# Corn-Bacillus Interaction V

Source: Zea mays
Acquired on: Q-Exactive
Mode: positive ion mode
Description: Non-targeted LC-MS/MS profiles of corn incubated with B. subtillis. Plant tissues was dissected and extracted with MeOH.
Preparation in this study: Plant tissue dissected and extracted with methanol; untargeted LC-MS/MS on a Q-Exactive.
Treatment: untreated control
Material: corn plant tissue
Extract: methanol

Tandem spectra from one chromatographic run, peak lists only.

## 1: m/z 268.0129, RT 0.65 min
strong (>30%): 130.9819 155.0017 173.0123 186.9914 201.0071 219.0178 244.9969 263.0073
medium (5-30%): 116.9662 158.9965 175.0280 182.9967 196.9924 204.1019 205.0022 205.1055 237.0282 250.9662

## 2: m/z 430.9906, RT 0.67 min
strong (>30%): 90.9477 104.9634 122.9740 170.9739 172.9897 178.0499 201.0099 216.9797 219.0177 244.9966 263.0072 266.9949
medium (5-30%): 132.9583 184.9532 188.9845 198.9689 202.9637 252.0501

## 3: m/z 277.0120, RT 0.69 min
strong (>30%): 140.9859 158.9966 186.9914 205.0022 230.9812 233.0234 248.9917
medium (5-30%): 153.0183 168.9808 177.0071 182.0127 183.0600 210.0077 212.9707 244.9914 253.9976 263.0031 277.0132

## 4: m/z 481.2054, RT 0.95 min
strong (>30%): 277.1289 319.1512
medium (5-30%): 140.0682 278.1348 302.1241 319.1165 320.1529 481.2042
weak (<5%): 259.1204 307.0892 309.8208 328.3889 472.7479

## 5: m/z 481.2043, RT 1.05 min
strong (>30%): 277.1292 302.1246 319.1510
medium (5-30%): 140.0701 259.1231 278.1365 320.1544 481.2036
weak (<5%): 303.1290

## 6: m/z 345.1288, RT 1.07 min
strong (>30%): 102.0914 132.0446 185.0791 259.1233 284.1185 302.1241
medium (5-30%): 111.0563 123.1179 133.0486 136.0770 151.0626 173.0145 194.0700 242.0954 279.0774 303.1309 321.0893 327.1248

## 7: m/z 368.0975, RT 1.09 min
strong (>30%): 206.0425 368.1030
medium (5-30%): 171.1038 185.0421 207.0309 207.0481
weak (<5%): 90.9774 93.0706 124.0882 127.0403 164.8018 169.9214 220.9052

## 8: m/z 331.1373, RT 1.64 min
strong (>30%): 331.1364
medium (5-30%): 85.0293 135.0454 147.0469 153.0566 165.1160 169.0853 268.0151 308.9033
weak (<5%): 84.9604 114.8477 135.0822 145.0520 225.9188 275.1122

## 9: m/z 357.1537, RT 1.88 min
strong (>30%): 177.0546 195.0634 357.1525
medium (5-30%): 103.0389 145.0282 178.0611 196.0665 197.0792
weak (<5%): 85.0293 89.0604 146.0336 185.0443

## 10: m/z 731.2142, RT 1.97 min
strong (>30%): 178.0499
medium (5-30%): 150.0551 166.0500 179.0534 194.0449 196.0605 212.0555

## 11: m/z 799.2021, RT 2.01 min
strong (>30%): 185.0421 231.0476 426.1008
medium (5-30%): 186.0456 191.0553 203.0526 396.0903 427.1039
weak (<5%): 209.9846 218.0426 232.0509 409.0989

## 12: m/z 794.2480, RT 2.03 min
strong (>30%): 196.0605 224.0555 242.0660
medium (5-30%): 166.0500 181.0369 194.0449 197.0639 212.0554 225.0594 243.0692
weak (<5%): 85.0285 137.0472 153.0545

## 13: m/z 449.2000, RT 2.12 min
strong (>30%): 287.1461
medium (5-30%): 209.0810 215.1256 288.1495 449.1994
weak (<5%): 205.0861

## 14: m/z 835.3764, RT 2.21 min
strong (>30%): 493.2808 494.2844
medium (5-30%): 98.0974 155.1200 229.2023 265.0863 266.0940
weak (<5%): 100.0765 214.1945 251.0746 322.1488 464.2644 476.2623 493.2150 495.2937

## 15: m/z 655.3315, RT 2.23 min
strong (>30%): 265.0857 462.2390 655.3336
medium (5-30%): 84.0816 98.0974 119.0503 120.0582 153.1043 155.1184 198.1619 266.0888 419.2024 448.2326 493.2887 517.2916 535.3038 619.3245 637.3271

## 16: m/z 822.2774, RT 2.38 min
strong (>30%): 166.0500 196.0605 224.0555
medium (5-30%): 153.0547 181.0369 194.0450 197.0639 225.0620 226.0711 256.0815
weak (<5%): 137.0473 167.0536 257.0848 447.3468

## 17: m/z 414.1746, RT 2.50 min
strong (>30%): 352.1548 353.1585
medium (5-30%): 107.0503 162.0939 177.0573 209.0842 251.1255 253.1414 277.0853 322.1444 334.1433
weak (<5%): 85.0291 86.0972 127.0400

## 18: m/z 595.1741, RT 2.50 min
strong (>30%): 287.1023 535.1555
medium (5-30%): 121.0301 151.0394 209.0839 227.0852 256.0837 288.1098
weak (<5%): 81.0341 85.0295 109.0292 127.0401 135.0449 177.0560 257.0932 259.1102 536.1642

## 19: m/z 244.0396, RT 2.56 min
strong (>30%): 198.0074
medium (5-30%): 86.0966 121.1023 179.9968 197.0149 199.0105 216.0181
weak (<5%): 123.0819 167.1078

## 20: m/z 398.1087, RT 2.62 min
strong (>30%): 177.0547 195.0652
medium (5-30%): 129.0561 145.0286 178.0581 196.0710 237.1138
weak (<5%): 147.0664 169.0140

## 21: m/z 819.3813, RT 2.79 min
strong (>30%): 147.0440 177.0547 207.0656
medium (5-30%): 121.0297 139.0409 151.0404 175.0415 204.1042 265.0727 331.0886 343.0938 351.1111 800.1520 819.3914
weak (<5%): 119.0512 127.9262 138.8822 339.1221

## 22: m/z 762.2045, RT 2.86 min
strong (>30%): 403.0595 421.0704
medium (5-30%): 357.0609 403.0106 404.0633 422.0821
weak (<5%): 121.0295 147.0450 385.0541

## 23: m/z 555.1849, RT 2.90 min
strong (>30%): 181.0497
medium (5-30%): 109.0297 166.0498 182.0530 194.0448 199.0628 325.0959
weak (<5%): 140.0481 151.0403 343.1100

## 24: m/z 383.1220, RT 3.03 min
strong (>30%): 319.0735 351.0944
medium (5-30%): 102.0921 117.0561 201.0573 202.0632 221.1182 352.1010

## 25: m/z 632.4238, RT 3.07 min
strong (>30%): 117.0911 175.1356
medium (5-30%): 91.9258 115.0766 140.0704 233.1775 425.3109 426.3196
weak (<5%): 81.0744 100.0187 108.8797 291.1639 381.4250 447.3560

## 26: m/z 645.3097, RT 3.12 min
strong (>30%): 131.0704 645.3082
medium (5-30%): 483.2537
weak (<5%): 84.9910 85.0291 89.0609 103.0763 117.0924 189.1137 228.2892 319.9725 439.2960 477.9432 534.9871

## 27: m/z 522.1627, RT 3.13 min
strong (>30%): 135.0440 166.0502
medium (5-30%): 85.0292 89.0604 97.0293 109.0293 123.0453 136.0480 147.0457 153.0570 279.0899 297.1014
weak (<5%): 81.0340 89.0396 127.0402 145.0508 167.0557 194.0463

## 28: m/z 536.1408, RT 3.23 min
strong (>30%): 151.0391 166.0501
medium (5-30%): 149.0235 167.0561 169.0517 194.0477
weak (<5%): 81.0343 97.0294 127.0404 208.0622 295.0845 447.3509

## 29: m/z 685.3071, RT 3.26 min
strong (>30%): 685.3045
medium (5-30%): 331.2106 403.2332 547.2799
weak (<5%): 177.0571 265.0893 509.5544 577.8167 620.8785 654.1038

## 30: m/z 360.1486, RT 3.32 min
strong (>30%): 183.0654 239.1277
medium (5-30%): 122.0282 123.1182 133.0663 151.1138 153.0930 155.0722 184.0706 224.9426 240.1350
weak (<5%): 179.1082 239.1057

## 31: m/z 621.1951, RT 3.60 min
strong (>30%): 205.0474 233.0823 250.0811 251.0916 295.2306 393.0940 621.1939
medium (5-30%): 89.0608 147.0455 161.0622 177.0576 193.0886 204.1046 206.0532 230.0571 277.2201 560.2374 561.2444

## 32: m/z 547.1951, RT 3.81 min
strong (>30%): 147.0441 383.1490
medium (5-30%): 107.0504 119.0506 148.0480 167.0728 231.1057 351.1290 368.1329 384.1600
weak (<5%): 291.1047

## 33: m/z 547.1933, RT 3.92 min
strong (>30%): 147.0440 383.1490
medium (5-30%): 119.0505 148.0494 167.0719 229.0881 351.1295 368.1314 384.1597
weak (<5%): 90.9771 107.0501 177.0561 231.1041 308.1073 323.1335

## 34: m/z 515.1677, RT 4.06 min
strong (>30%): 131.0493 147.0442 161.0599 163.0778
medium (5-30%): 103.0551 107.0497 133.0660 185.0596 351.1252 353.1440
weak (<5%): 85.9255 91.9275 132.0540 164.0813 177.0569 183.1501 202.8511

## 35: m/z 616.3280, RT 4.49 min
strong (>30%): 256.1367 469.2727 470.2749
medium (5-30%): 81.0704 117.0922 231.0470 277.2204 358.1550 359.1668 541.3047
weak (<5%): 95.0864 245.0835 366.2514 471.2838

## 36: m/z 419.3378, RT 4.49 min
strong (>30%): 81.0711 95.0868 121.1030 347.2950 365.3055
medium (5-30%): 79.0553 90.9779 93.0712 107.0870 109.1027 135.1189 149.1351 153.1297 217.1474 235.1732 329.2909 348.2976 366.3163

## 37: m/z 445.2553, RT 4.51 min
strong (>30%): 133.0648 188.1434
medium (5-30%): 105.0699 189.1469 368.2135
weak (<5%): 169.0287 335.2640

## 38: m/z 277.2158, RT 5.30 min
strong (>30%): 79.0544 81.0701 93.0700 95.0856 107.0857 121.1013 149.0236 235.1693
medium (5-30%): 91.0542 95.0493 105.0710 119.0870 133.1024 135.1167 147.1190 151.1139 165.0571 236.1740

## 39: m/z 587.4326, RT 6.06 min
strong (>30%): 147.0441 213.0759
medium (5-30%): 123.0806 139.0755 149.0598 165.0549 167.0728 169.0859 175.0391 185.0809 193.0497 195.0655 211.0601 214.0791 229.0709 269.1381 285.1327 447.3476

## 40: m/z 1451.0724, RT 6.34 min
strong (>30%): 736.5336 737.5369
medium (5-30%): 184.0758 738.5413

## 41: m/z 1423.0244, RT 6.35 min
strong (>30%): 736.5336 737.5370
medium (5-30%): 81.0707 91.0583 134.9817 167.0577 184.0734 225.0464 239.0952 262.2525 299.0621 355.0761 359.0354 516.4872 597.4825 709.4808 738.5528
weak (<5%): 623.5116

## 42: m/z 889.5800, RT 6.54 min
strong (>30%): 477.2281 551.2661 610.2782 611.2844
medium (5-30%): 81.0708 89.0606 177.0546 277.2204 295.2296 478.2419 479.2424 521.2256 552.2704 612.2991 755.4747 820.6385 821.6354 889.5728

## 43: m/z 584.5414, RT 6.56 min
strong (>30%): 584.5405
weak (<5%): 89.0604 95.0863 133.0875 282.2814 283.2850 486.8839 534.9879 544.7527 549.1243

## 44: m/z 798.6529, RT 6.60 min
strong (>30%): 262.2527
medium (5-30%): 121.1012 263.2563 280.2632 600.5712 601.5743 618.5822 731.4605 732.4611
weak (<5%): 81.0700 93.0701 95.0855 107.0857 119.0855 184.0736 250.2531 602.5831 619.5872

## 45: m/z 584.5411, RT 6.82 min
strong (>30%): 584.5403
weak (<5%): 90.9992 91.9237 166.8225 169.0507 201.7727 279.8561 316.3554 566.5432

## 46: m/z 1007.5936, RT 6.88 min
strong (>30%): 939.5989 940.6053
medium (5-30%): 89.0609 91.9235 102.0683 117.0921 388.1826 406.1926 521.3192 659.3735 683.3630 941.6282
weak (<5%): 83.0861 87.0448 124.0821 133.0874 254.9639 405.1415

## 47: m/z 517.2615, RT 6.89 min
strong (>30%): 517.2602
medium (5-30%): 488.2205
weak (<5%): 77.0644 95.0615 135.9360 432.2363 443.1386 447.8929 461.2779 489.2335 502.2425

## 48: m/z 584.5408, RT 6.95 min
strong (>30%): 584.5409
weak (<5%): 89.0604 95.0866 137.0610 282.2812 283.2840 459.5580 473.7847 532.2233 552.3310 566.5312

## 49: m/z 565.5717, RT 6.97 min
strong (>30%): 282.2836 310.3093
medium (5-30%): 266.2875 281.2948 282.2500 283.2818 299.3055 309.3260 311.3131 327.3424 565.5662
weak (<5%): 328.3434
